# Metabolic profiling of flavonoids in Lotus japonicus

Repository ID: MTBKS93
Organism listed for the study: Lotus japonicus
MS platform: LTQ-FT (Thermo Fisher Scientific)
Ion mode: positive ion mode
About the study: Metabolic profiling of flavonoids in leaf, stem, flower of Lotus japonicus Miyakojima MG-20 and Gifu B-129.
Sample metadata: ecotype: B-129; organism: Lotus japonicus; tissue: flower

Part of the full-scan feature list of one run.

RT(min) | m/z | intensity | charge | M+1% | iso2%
34.33 | 1213.3109 | 3.6e4 | - | - | -
34.33 | 266.2323 | 3.4e4 | - | - | -
34.33 | 731.1381 | 1.9e4 | - | - | -
34.33 | 1101.6545 | 1.7e4 | - | - | -
34.36 | 260.1126 | 1.7e4 | - | - | -
34.38 | 510.2180 | 3.2e4 | 1 | 27 | -
34.39 | 376.0380 | 6.9e4 | - | - | -
34.39 | 493.1915 | 2.4e4 | - | - | -
34.41 | 266.2324 | 3.5e4 | - | - | -
34.42 | 207.1590 | 8.2e4 | - | - | -
34.42 | 1119.6797 | 4.2e4 | - | - | -
34.43 | 559.3537 | 2.2e4 | - | - | -
34.44 | 1097.2367 | 2.4e4 | - | - | -
34.44 | 1075.2553 | 1.6e4 | 1 | 65 | -
34.47 | 240.5486 | 2.0e4 | 2 | 30 | -
34.49 | 597.1447 | 2.3e4 | - | - | -
34.50 | 481.0887 | 3.9e4 | - | - | -
34.52 | 983.1694 | 4.6e4 | 1 | 47 | -
34.52 | 503.0794 | 3.8e4 | 1 | 20 | -
34.52 | 266.2323 | 2.8e4 | - | - | -
34.52 | 240.5487 | 2.3e4 | - | - | -
34.56 | 266.2324 | 3.2e4 | - | - | -
34.58 | 260.1126 | 1.7e4 | - | - | -
34.59 | 1067.2265 | 4.7e4 | 1 | 53 | -
34.61 | 934.2690 | 1.8e4 | - | - | -
34.63 | 282.5774 | 9.4e4 | 2 | 27 | -
34.64 | 1021.2220 | 3.3e4 | 1 | 36 | -
34.64 | 866.2022 | 2.7e4 | 2 | 84 | -
34.64 | 1173.4279 | 2.6e4 | 1 | 69 | -
34.64 | 1129.3022 | 2.0e4 | 1 | 58 | -
34.65 | 548.2285 | 2.1e4 | - | - | -
34.65 | 559.3635 | 2.1e4 | - | - | -
34.66 | 933.2654 | 3.2e4 | - | - | -
34.66 | 1183.2213 | 1.7e4 | - | - | -
34.67 | 587.1373 | 1.0e5 | 1 | 31 | -
34.67 | 271.1878 | 3.3e4 | - | - | -
34.69 | 435.0921 | 4.8e4 | - | - | -
34.73 | 376.0380 | 6.7e4 | - | - | -
34.74 | 250.2085 | 3.4e4 | - | - | -
34.75 | 249.2058 | 4.0e4 | - | - | -
34.78 | 810.3956 | 5.4e4 | - | - | -
34.84 | 271.1878 | 3.1e4 | 1 | 17 | -
34.87 | 570.3246 | 2.4e4 | - | - | -
34.88 | 266.2324 | 3.4e4 | - | - | -
34.89 | 271.1878 | 3.4e4 | - | - | -
34.90 | 260.1133 | 9.9e4 | - | - | -
34.93 | 635.1470 | 2.0e4 | - | - | -
34.94 | 378.0350 | 6.6e4 | - | - | -
34.94 | 249.2059 | 3.7e4 | - | - | -
34.94 | 305.5803 | 3.5e4 | 2 | 30 | -
34.94 | 549.2541 | 2.2e4 | - | - | -
34.95 | 540.9463 | 5.3e4 | - | - | -
34.95 | 1243.2950 | 2.4e4 | 1 | 61 | -
34.95 | 449.1074 | 2.4e4 | - | - | -
34.95 | 260.1127 | 1.7e4 | - | - | -
34.97 | 611.1485 | 4.4e4 | - | - | -
34.97 | 550.8477 | 1.8e4 | - | - | -
34.98 | 551.8540 | 1.7e4 | - | - | -
35.02 | 556.2598 | 3.1e4 | - | - | -
35.02 | 521.2228 | 2.5e4 | - | - | -
35.02 | 872.2390 | 1.9e4 | - | - | -
35.03 | 548.2298 | 1.9e4 | - | - | -
35.04 | 540.6096 | 4.2e4 | - | - | -
35.04 | 377.0424 | 3.6e4 | - | - | -
35.06 | 570.3251 | 2.5e4 | - | - | -
35.06 | 266.2324 | 3.6e4 | - | - | -
35.07 | 610.2754 | 9.5e4 | - | - | -
35.07 | 380.0307 | 6.5e4 | - | - | -
35.08 | 763.2055 | 4.5e4 | 1 | 36 | -
35.08 | 370.6123 | 2.3e4 | 2 | 37 | -
35.09 | 375.2290 | 2.2e4 | - | - | -
35.16 | 830.2709 | 2.6e4 | 1 | 32 | -
35.16 | 795.2341 | 1.7e4 | - | - | -
35.19 | 249.2059 | 3.9e4 | - | - | -
35.19 | 464.1148 | 1.9e4 | - | - | -
35.19 | 319.0787 | 1.8e4 | - | - | -
35.20 | 927.2226 | 2.8e4 | - | - | -
35.20 | 612.6614 | 1.7e4 | - | - | -
35.21 | 260.1137 | 9.3e4 | - | - | -
35.21 | 277.1407 | 3.2e4 | - | - | -
35.24 | 811.4177 | 5.4e4 | - | - | -
35.25 | 319.0785 | 1.9e4 | - | - | -
35.27 | 800.2603 | 7.0e4 | 1 | 40 | -
35.27 | 765.2234 | 6.9e4 | 1 | 41 | -
35.27 | 565.1550 | 4.3e4 | - | - | -
35.27 | 805.2156 | 2.5e4 | 1 | 48 | -
35.28 | 376.0379 | 7.0e4 | - | - | -
35.29 | 610.2699 | 6.9e4 | - | - | -
35.31 | 372.1264 | 2.4e4 | - | - | -
35.33 | 350.1444 | 8.9e4 | 1 | 14 | -
35.33 | 631.1337 | 1.8e4 | - | - | -
35.33 | 550.8480 | 1.8e4 | - | - | -
35.35 | 266.2324 | 2.9e4 | - | - | -
35.35 | 319.0787 | 2.8e4 | - | - | -
35.35 | 655.0997 | 2.7e4 | - | - | -
35.35 | 646.0977 | 2.2e4 | - | - | -
35.36 | 314.1232 | 6.0e4 | - | - | -
35.36 | 647.1057 | 3.6e4 | 1 | 28 | -
35.36 | 260.1126 | 1.8e4 | - | - | -
35.37 | 1139.6083 | 2.3e4 | - | - | -
